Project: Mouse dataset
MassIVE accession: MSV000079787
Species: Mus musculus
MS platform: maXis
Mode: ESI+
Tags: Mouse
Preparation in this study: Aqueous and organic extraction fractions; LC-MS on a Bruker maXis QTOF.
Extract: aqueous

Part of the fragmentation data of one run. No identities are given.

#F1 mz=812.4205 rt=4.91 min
120.0779 87
121.0828 86
129.1012 189
130.0852 117
136.0752 197
147.1125 231
173.1299 134
217.1314 95
229.1142 97
242.1558 121
278.1507 222
342.1934 103
391.2434 107
536.2731 93
554.2958 105
603.3307 110
608.2555 84
610.3406 83
628.3040 89
658.7803 102
746.8715 83
812.4223 999

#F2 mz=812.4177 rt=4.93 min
120.0801 316
129.1006 382
136.0732 479
147.1125 387
183.1469 368
187.0708 252
201.1188 385
203.0976 257
226.1179 286
243.1627 274
278.1480 353
315.2018 266
342.1877 281
343.1972 348
374.2106 313
377.1619 252
531.2894 264
535.3099 252
557.2992 286
658.7784 271
809.8709 294
812.4153 999

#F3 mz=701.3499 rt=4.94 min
129.1008 999
136.0743 650
173.1293 603
175.1136 393
183.1468 386
185.1659 386
197.1298 515
215.1392 380
217.0851 378
226.1570 823
227.1055 386
229.1560 406
245.0773 471
288.1192 365
355.1960 411
423.2267 357
429.7129 738
430.2091 461
436.2609 347
520.2729 577
521.2799 494
662.2985 443

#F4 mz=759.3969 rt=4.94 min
136.0726 133
155.0811 137
159.0917 244
173.1280 999
174.1346 122
187.0712 151
201.1223 714
202.1264 129
204.1337 166
205.1384 130
215.1374 151
226.1191 193
230.1179 151
300.1618 146
302.1119 132
317.1541 126
343.1586 129
444.2067 166
635.8202 141
644.8330 148
645.3379 139
759.3889 154

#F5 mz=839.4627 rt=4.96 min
120.0816 440
129.1027 245
169.1333 304
183.1460 206
197.1282 245
201.1212 982
221.1275 344
229.1171 999
246.1806 190
249.1248 240
311.1711 367
330.1633 227
385.1886 263
387.1873 173
486.2486 282
493.7749 279
494.2795 355
529.2987 246
577.3114 195
578.3171 181
599.3331 276
721.3955 172

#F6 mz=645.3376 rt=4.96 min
110.0688 328
120.0801 320
129.0997 500
136.0729 264
155.0822 225
159.0882 359
175.1163 319
199.1821 236
215.1375 392
227.1146 356
229.1533 286
255.1488 441
263.0949 235
266.1517 253
269.1560 454
367.1345 657
440.2589 410
453.2153 230
480.2247 512
520.2872 272
537.3095 999
538.3170 526

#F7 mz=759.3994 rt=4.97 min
155.0836 152
159.0816 217
173.1271 999
183.1139 168
201.1208 666
215.1048 205
217.0744 153
226.1183 382
229.1148 164
229.1502 201
230.0761 208
237.1361 160
298.1425 190
372.1658 165
414.1745 159
455.2568 170
478.2597 182
508.2545 208
613.3103 160
619.8217 161
644.8263 173
695.3538 172

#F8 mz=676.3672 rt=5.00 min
120.0801 577
129.1013 592
136.0750 918
169.1309 604
175.1183 343
183.1529 387
185.1634 629
187.1419 733
197.1267 639
201.1266 449
213.1560 330
215.1382 432
233.1271 496
235.1087 343
243.1302 385
265.1207 348
318.1393 328
354.2117 493
451.2025 385
496.1992 338
554.2455 479
676.3702 999

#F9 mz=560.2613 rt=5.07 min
110.0712 65
129.1016 85
136.0723 103
171.1087 60
197.1279 92
223.1081 60
234.1102 63
239.1757 60
326.1427 61
462.2699 68
500.2163 92
506.2316 142
524.2393 200
525.2509 87
535.2070 70
536.1949 75
536.2371 73
554.2481 78
556.2488 85
557.2393 67
558.2522 136
560.2615 999

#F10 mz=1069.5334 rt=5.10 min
462.2592 225
480.2730 509
482.2742 300
500.2131 920
501.2166 252
518.2176 601
520.2721 284
536.2318 372
538.2776 439
539.2824 227
560.2646 279
727.3993 249
766.8632 227
979.4797 601
980.4879 430
997.4929 999
998.4922 640
999.4868 235
1015.4935 517
1017.5082 300
1033.5182 346
1069.5464 282

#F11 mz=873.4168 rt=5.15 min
129.0990 133
215.1389 430
216.1404 185
256.1633 149
286.1667 121
337.2521 150
388.0975 452
389.0901 168
389.1130 121
462.2615 163
473.1842 481
474.1982 187
480.2773 229
481.2754 146
501.1782 833
502.1820 177
538.2839 125
572.2180 999
573.2252 493
643.2535 878
644.2607 223
756.3394 201

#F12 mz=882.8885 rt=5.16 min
158.0452 178
203.0649 170
231.0573 247
250.1240 222
273.0676 472
370.0828 169
388.0982 999
462.2563 241
473.1920 454
480.2701 497
501.1825 988
502.1824 207
538.2793 187
572.2183 850
573.2191 358
643.2534 733
644.2603 269
696.2787 168
756.3380 198
757.3436 337
811.3102 325
812.3072 256

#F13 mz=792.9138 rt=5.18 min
126.0214 584
148.0027 196
161.1315 207
337.2521 582
338.2591 247
355.2588 343
411.2508 175
462.2662 779
463.2681 365
480.2744 999
481.2834 285
482.2833 198
500.2135 776
501.2170 233
502.2548 268
518.2224 542
519.2267 338
520.2639 180
534.2178 306
536.2403 364
537.2369 171
538.2775 615

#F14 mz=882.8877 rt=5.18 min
126.0203 370
215.1318 258
225.0996 286
231.0598 506
273.0689 519
388.0956 970
389.0999 255
462.2604 359
473.1873 519
480.2786 640
481.2789 436
501.1848 761
502.1856 429
538.2748 273
572.2173 999
573.2374 249
643.2508 722
644.2603 258
687.8484 262
756.3440 471
757.3398 368
811.3126 264

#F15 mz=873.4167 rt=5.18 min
120.0774 294
129.1015 234
136.0764 181
158.0433 235
201.1214 300
215.1369 566
216.1438 298
231.1670 310
279.1298 230
388.0947 538
473.1784 282
480.2760 285
486.2308 258
501.1804 982
502.1862 517
572.2153 999
573.2180 428
616.3016 191
643.2566 758
644.2658 601
702.9872 184
862.4800 182

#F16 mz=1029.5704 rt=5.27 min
126.0210 171
208.0611 42
335.2348 197
337.2515 105
353.2468 78
355.2644 49
460.2497 238
461.2508 84
462.2665 452
463.2702 90
478.2601 500
479.2654 110
480.2760 999
481.2797 248
482.2763 89
496.2715 890
497.2722 277
498.2814 194
499.2838 51
514.2808 407
515.2861 103
516.2928 77

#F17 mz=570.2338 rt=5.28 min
120.0768 87
148.0057 117
159.0910 102
183.1460 87
185.1662 97
277.1138 87
303.0242 91
354.0440 87
516.1812 198
534.1960 316
535.2056 132
536.2238 162
550.1965 108
552.2273 999
552.7302 87
553.2319 335
553.7170 98
554.2410 471
554.7535 158
555.2432 196
556.2149 86
570.2386 274

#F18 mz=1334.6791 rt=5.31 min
173.1320 240
380.1494 331
398.1687 310
469.2427 247
478.2661 197
497.2281 451
511.2420 207
518.2576 263
536.2657 329
537.2560 219
558.2509 280
610.3174 299
611.2967 228
842.4516 230
891.3623 341
989.4291 242
989.4730 313
1084.5420 209
1089.5184 235
1101.7867 230
1103.5463 284
1334.6710 999

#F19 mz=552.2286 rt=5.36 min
120.0848 48
121.0872 27
129.0987 33
136.0775 41
142.0620 31
148.0040 26
201.1257 28
217.0893 27
300.1627 26
500.2122 56
518.2260 84
519.2350 38
524.2370 29
534.2184 120
535.2136 74
536.2352 131
537.2321 72
538.2372 31
543.2271 29
545.7391 44
546.7656 35
552.2292 999

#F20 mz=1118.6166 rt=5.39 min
173.1293 166
201.1183 155
227.1732 413
256.1464 172
260.1104 214
284.1389 192
326.2451 278
361.2188 125
385.1830 134
425.3123 256
434.2068 195
475.2918 162
489.3034 125
513.2395 151
531.2545 999
532.2570 519
560.3777 187
588.3704 251
694.3270 420
695.3168 144
910.5325 124
1118.6190 579

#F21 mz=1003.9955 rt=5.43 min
173.1282 569
181.0974 379
201.1187 341
214.1181 599
280.1653 615
295.1367 319
298.1759 351
342.1404 331
394.2095 815
395.2227 341
412.2118 377
442.2769 341
445.2474 478
493.2724 999
511.2800 324
707.3510 367
801.3670 321
896.9385 592
897.4510 529
897.9521 374
973.4560 635
1003.9865 534

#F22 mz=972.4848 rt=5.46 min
155.0844 151
173.1306 159
187.0751 121
257.1228 163
388.0975 317
473.1890 289
501.1770 376
502.1885 136
558.2463 151
572.2183 919
573.2270 206
574.2237 161
643.2577 999
644.2532 207
750.4108 126
756.3342 427
757.3389 163
761.0851 139
841.3877 130
855.4087 166
856.4111 136
900.4534 131

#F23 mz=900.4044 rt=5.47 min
120.0787 999
129.1011 314
136.0763 204
141.0990 263
157.0954 263
167.0816 387
185.0916 316
201.1250 253
229.1137 258
260.1049 347
314.1445 217
372.1867 279
418.2436 184
443.1915 199
487.2136 204
613.3154 195
642.3032 184
731.4075 192
808.0003 204
882.4389 204
890.8649 267
900.4031 469

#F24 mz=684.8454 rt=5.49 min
110.0720 478
120.0807 999
129.0650 375
129.1028 490
143.1183 612
155.0824 533
156.0770 492
159.0738 360
159.0913 531
171.1127 569
187.1419 483
201.1210 389
209.1019 367
254.1481 454
258.1061 358
286.1404 905
316.1484 375
342.2163 375
364.1771 557
552.2286 437
622.0270 984
679.3038 403

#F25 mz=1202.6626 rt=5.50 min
199.1065 215
318.1802 255
323.1651 233
362.1719 247
429.2640 999
430.2668 267
528.2674 255
532.2701 330
540.3048 308
546.2938 304
547.2864 219
558.3110 280
559.3193 318
627.3307 251
675.3309 513
676.3418 223
746.4041 247
774.3936 873
775.4048 357
1071.5962 395
1072.5654 223
1202.6715 739

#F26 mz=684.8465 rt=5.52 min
110.0725 595
120.0800 937
129.1010 999
155.0813 665
156.0765 344
159.0877 497
167.0897 370
171.1091 430
187.1390 355
201.1238 559
209.1060 339
213.1253 500
226.1188 854
227.1129 380
242.1520 393
258.1084 435
286.1400 554
364.1799 489
371.1844 670
423.2161 422
517.2725 342
622.0300 875

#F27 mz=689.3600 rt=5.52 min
120.0813 505
129.1027 826
155.0800 297
159.1110 999
169.1325 374
173.1287 297
187.1082 826
187.1417 374
215.1399 415
216.1361 332
240.1337 365
243.0795 308
244.0929 293
245.1263 315
260.1046 348
268.1663 402
365.2200 304
474.2804 289
531.7981 450
532.2831 441
632.3724 639
633.3786 448

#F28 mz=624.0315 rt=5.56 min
455.9864 24
475.9915 36
477.9873 62
540.0055 128
558.0152 49
622.0287 999
624.0328 27

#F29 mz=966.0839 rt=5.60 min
147.1078 386
187.1115 329
201.1237 562
244.1640 999
245.1684 335
296.1936 804
314.2050 565
357.2539 827
385.2459 434
511.3100 349
513.3016 469
524.2849 331
526.3047 363
552.2194 381
610.3297 365
726.4128 517
736.4260 324
809.4864 457
821.5020 333
839.4901 386
849.5211 351
966.0914 464

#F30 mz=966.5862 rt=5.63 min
129.1015 412
143.1148 307
173.1306 295
201.1201 352
212.1021 282
244.1663 999
263.1372 361
296.1963 512
313.1939 305
314.2063 391
337.2517 357
357.2437 478
385.2470 512
402.2703 423
413.2079 284
438.2710 303
462.2663 344
470.3282 280
513.2999 510
726.4138 525
727.4244 292
966.5974 579

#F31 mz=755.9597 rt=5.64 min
120.0800 423
129.1022 702
136.0772 459
147.1125 280
173.1304 306
197.1267 317
215.1007 533
240.1358 289
242.1858 298
260.1967 298
276.1637 298
301.1274 351
310.1752 348
357.1725 395
462.2615 543
486.2694 269
487.3195 271
500.3496 287
554.2584 271
569.3348 260
699.3539 284
755.9617 999

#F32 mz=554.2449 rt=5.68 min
148.0022 8
201.1214 5
337.2530 6
500.2093 44
502.2203 10
516.1862 8
518.2247 42
519.2288 13
520.2440 10
534.2074 8
536.2332 147
537.2364 38
538.2381 20
539.2386 8
552.2325 14
554.2441 999

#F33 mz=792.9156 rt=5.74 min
126.0212 79
209.1307 104
227.1423 104
319.2404 81
337.2512 460
338.2556 114
413.2629 66
462.2664 999
463.2685 364
464.2657 149
480.2766 368
481.2743 92
498.2841 108
500.2116 589
501.2160 157
502.2561 72
518.2233 110
520.2673 114
538.2806 430
539.2787 73
554.2427 184
560.2590 94

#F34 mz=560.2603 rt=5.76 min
148.0072 38
319.2424 77
337.2523 209
338.2565 75
500.2089 67
504.2166 69
505.2155 43
506.2350 203
507.2310 86
516.1871 87
522.2250 51
524.2398 238
525.2438 77
526.2333 38
536.2338 66
540.2289 44
554.2441 470
555.2502 189
556.2392 65
557.2507 84
558.2448 231
560.2604 999

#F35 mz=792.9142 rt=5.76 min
126.0215 71
148.0014 87
319.2420 69
337.2535 262
338.2527 82
413.2607 75
462.2643 999
463.2688 350
464.2698 100
480.2764 314
484.2444 67
498.2971 77
500.2110 415
501.2108 136
518.2241 117
520.2681 99
536.2385 62
538.2806 222
539.2795 60
554.2373 223
555.2504 78
560.2623 74

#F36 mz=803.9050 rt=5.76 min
126.0210 77
148.0025 112
208.0658 65
215.1440 70
319.2427 112
337.2519 260
338.2527 179
395.2524 108
413.2656 87
462.2656 999
463.2673 297
480.2739 163
484.2469 88
498.2898 79
500.2079 101
501.2122 67
502.2597 124
520.2609 111
538.2776 187
539.2874 116
554.2347 120
560.2620 119

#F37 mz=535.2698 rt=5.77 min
126.0216 135
148.0027 999
199.1465 118
208.0620 162
227.1432 112
319.2423 154
337.2519 472
338.2563 104
359.2339 121
395.2542 389
413.2632 458
462.2651 982
463.2684 311
464.2680 106
480.2738 144
484.2461 885
500.2141 511
501.2146 103
502.2561 533
518.2242 296
519.2234 94
520.2659 373

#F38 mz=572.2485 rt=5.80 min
101.0671 66
120.0831 111
514.1564 98
515.1678 77
516.1863 490
517.1850 193
518.1857 112
518.2194 85
519.1783 103
522.2403 66
534.1918 266
535.2034 138
536.1898 158
537.2061 75
537.2433 65
552.2083 207
553.2123 93
554.2437 999
555.2458 284
556.2476 114
570.2153 183
572.2537 297

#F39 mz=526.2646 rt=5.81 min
126.0209 382
148.0013 522
150.0032 191
208.0645 243
227.1415 253
319.2405 383
328.1498 178
337.2503 449
338.2564 280
377.2386 175
395.2544 229
413.2635 265
462.2632 759
463.2710 343
464.2807 309
474.2430 296
484.2391 999
485.2513 226
486.2282 192
502.2531 425
503.2541 382
520.2633 271

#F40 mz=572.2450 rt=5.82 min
345.2762 78
374.8318 64
457.2375 72
500.2166 100
514.1711 104
516.1849 597
517.1909 304
518.1844 76
519.1844 75
521.2810 69
534.2018 276
535.1971 195
536.1986 108
536.2254 122
552.2077 213
553.2236 85
554.2430 999
555.2446 462
556.2451 123
564.2324 67
565.2300 67
570.2089 202

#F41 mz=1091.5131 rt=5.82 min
129.1015 220
300.1257 116
337.2526 268
458.2313 125
462.2631 771
463.2669 245
464.2783 130
480.2766 245
484.2472 122
500.2373 189
538.2808 167
554.2481 208
555.2394 130
556.2565 130
560.2618 409
561.2674 166
570.2191 118
576.2458 117
1056.5242 130
1089.0009 132
1089.5038 205
1091.5140 999

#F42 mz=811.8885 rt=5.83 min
129.1009 245
148.0044 371
169.0947 247
213.1649 270
243.1767 282
260.1180 270
462.2625 636
463.2586 259
500.2133 754
502.2556 408
518.2302 282
519.2271 340
536.2397 396
538.2794 379
554.2397 999
560.2625 244
730.8445 406
739.8477 404
740.3488 719
748.8493 334
757.8599 323
766.8541 365

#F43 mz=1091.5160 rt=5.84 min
129.0990 205
148.0018 204
229.1567 169
337.2542 290
462.2641 931
463.2596 186
480.2668 197
498.2809 193
500.2151 150
520.2667 258
538.2732 301
554.2493 260
556.1990 225
560.2631 403
561.2659 218
878.4675 181
1075.5234 150
1088.4800 206
1088.5663 198
1089.0171 183
1089.5112 244
1091.5117 999

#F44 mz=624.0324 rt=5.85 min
393.9684 30
455.9860 31
475.9910 25
477.9881 49
540.0052 115
541.0081 22
558.0154 42
622.0286 999
624.0328 27

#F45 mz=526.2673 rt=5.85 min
126.0195 301
148.0032 508
183.1177 223
227.1472 169
228.1777 177
319.2339 344
337.2497 825
338.2527 230
395.2565 307
413.2632 272
462.2626 999
463.2685 230
464.2768 241
474.2441 375
474.7486 181
484.2436 619
485.2403 215
500.2037 187
502.2579 351
503.2640 284
518.2233 200
520.2586 200

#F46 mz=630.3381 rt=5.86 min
110.0699 590
120.0789 538
129.1016 273
153.1007 208
185.1644 999
186.1710 257
201.1056 187
212.1031 242
213.1601 212
218.1478 500
229.1035 356
235.1086 251
242.1501 306
263.0992 219
267.1081 412
342.1827 378
414.1764 280
418.2674 242
444.2549 210
470.2430 202
529.2017 406
546.3227 272

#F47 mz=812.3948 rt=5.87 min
129.1004 310
148.0002 181
201.1225 216
277.1137 193
301.1148 178
337.2526 307
395.2582 364
462.2620 594
484.2514 203
500.2102 559
501.2174 252
502.2567 499
518.2219 437
520.2725 381
538.2832 452
554.2444 999
555.2455 497
556.2413 180
731.8392 322
740.3441 261
740.8481 332
741.8451 236

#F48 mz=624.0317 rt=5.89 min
331.9540 22
393.9711 50
413.9756 23
455.9866 33
475.9911 30
477.9878 59
540.0071 111
558.0168 59
622.0284 999
624.0359 28

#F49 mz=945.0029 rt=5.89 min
110.0697 184
129.1034 234
148.0039 145
183.1083 157
209.1318 165
213.1676 150
300.1142 152
337.2532 236
351.1702 174
462.2628 999
463.2706 145
464.2741 172
465.2787 152
481.2714 154
484.2405 267
503.2717 187
520.2694 169
554.2441 281
560.2599 147
891.7606 160
940.4037 160
944.9954 256

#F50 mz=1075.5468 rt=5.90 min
136.0733 164
228.1426 154
337.2500 426
413.2620 164
462.2675 599
463.2682 147
480.2753 202
498.2864 159
502.2609 174
521.2703 175
538.2784 546
539.2860 248
554.2514 225
556.2554 232
560.2637 999
561.2597 494
562.2643 152
755.3414 145
965.4847 151
1055.5647 240
1056.5437 381
1075.5359 361

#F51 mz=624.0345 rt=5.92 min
331.9533 23
393.9694 41
455.9880 32
475.9925 38
477.9896 57
540.0051 138
541.0068 21
558.0149 40
622.0288 999
624.0336 25

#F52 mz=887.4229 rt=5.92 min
110.0680 169
120.0779 320
129.1003 369
159.0746 169
159.1120 278
215.1340 221
227.1797 162
228.1812 178
229.1166 170
299.1265 151
337.2507 194
342.1291 178
402.1895 151
462.2613 565
484.2475 165
520.2701 150
554.2443 412
555.2575 215
564.3350 157
733.7989 194
740.3598 180
887.4255 999

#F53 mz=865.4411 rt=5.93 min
110.0683 300
120.0792 395
129.1007 346
142.0855 356
173.1299 349
181.0954 358
199.1054 270
209.1327 302
212.0997 270
256.1310 280
280.1665 282
295.1383 417
337.2507 471
436.2135 263
437.2278 334
462.2674 999
463.2654 442
492.2599 268
535.2808 466
538.2669 405
554.2454 800
555.2480 476

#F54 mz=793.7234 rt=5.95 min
120.0772 208
129.1016 330
173.1268 766
201.1236 248
243.1424 235
288.1088 237
316.1519 294
337.2556 358
421.1620 186
462.2672 999
463.2659 606
464.2662 284
480.2764 261
481.2771 209
500.2079 402
501.2167 196
518.2256 205
538.2814 279
554.2490 535
555.2458 303
717.9364 260
767.8863 256

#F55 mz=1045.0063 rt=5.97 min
129.0730 312
129.1020 538
159.0930 265
212.1035 561
244.0929 641
246.1094 298
262.1134 322
337.2487 317
357.1415 758
413.2643 315
462.2681 999
463.2717 286
464.2719 315
470.2254 464
498.3015 339
538.2788 346
554.2510 410
555.2432 367
560.2591 691
571.2699 282
921.1564 303
984.5352 294

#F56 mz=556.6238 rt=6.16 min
129.0999 257
136.0746 603
141.1049 119
156.0984 250
169.1338 127
185.0958 142
201.1231 999
202.1248 129
215.1133 180
217.0816 422
249.1580 120
251.1042 351
260.1459 192
279.0911 222
284.1382 118
380.1423 165
462.2291 137
463.2256 201
487.3074 115
536.2308 169
538.2423 117
554.2440 497

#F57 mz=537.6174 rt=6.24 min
129.1016 345
136.0748 624
137.0763 102
156.1023 159
175.1183 159
183.1125 194
189.0869 111
199.1816 81
201.1227 999
202.1225 140
213.0872 81
217.0815 164
229.1159 124
249.1602 106
251.1003 138
260.1426 100
279.0988 91
287.1366 82
380.1453 137
405.2086 152
518.2924 157
519.2938 78

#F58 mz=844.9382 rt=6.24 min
110.0708 671
120.0802 482
129.1012 855
136.0758 500
143.0805 423
173.0552 364
173.1273 350
201.1193 431
214.1594 362
219.1334 999
229.0976 356
230.1116 454
243.1532 401
284.1647 507
330.1693 374
342.1815 423
347.1891 676
380.2147 350
470.2416 460
482.2731 415
688.3759 435
741.3550 427

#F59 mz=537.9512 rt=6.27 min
129.1006 189
136.0754 335
137.0766 110
157.1036 127
169.1319 115
175.1181 134
183.1101 121
201.1224 999
203.1040 144
217.0814 381
229.1201 150
249.1590 126
251.1004 203
279.0968 181
287.1392 117
388.1837 127
395.2377 128
405.2054 168
503.2462 122
518.2900 280
519.2923 124
536.2288 138

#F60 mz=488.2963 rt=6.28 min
98.0566 114
152.0769 123
171.1247 121
177.1043 114
185.1354 126
205.7806 114
209.0511 119
216.1108 119
259.9612 117
299.1407 162
325.0872 188
336.0346 119
350.0709 130
388.9141 115
400.0490 119
433.3022 135
442.1629 115
462.2428 119
471.2777 179
477.7104 119
486.7220 132
488.3012 999
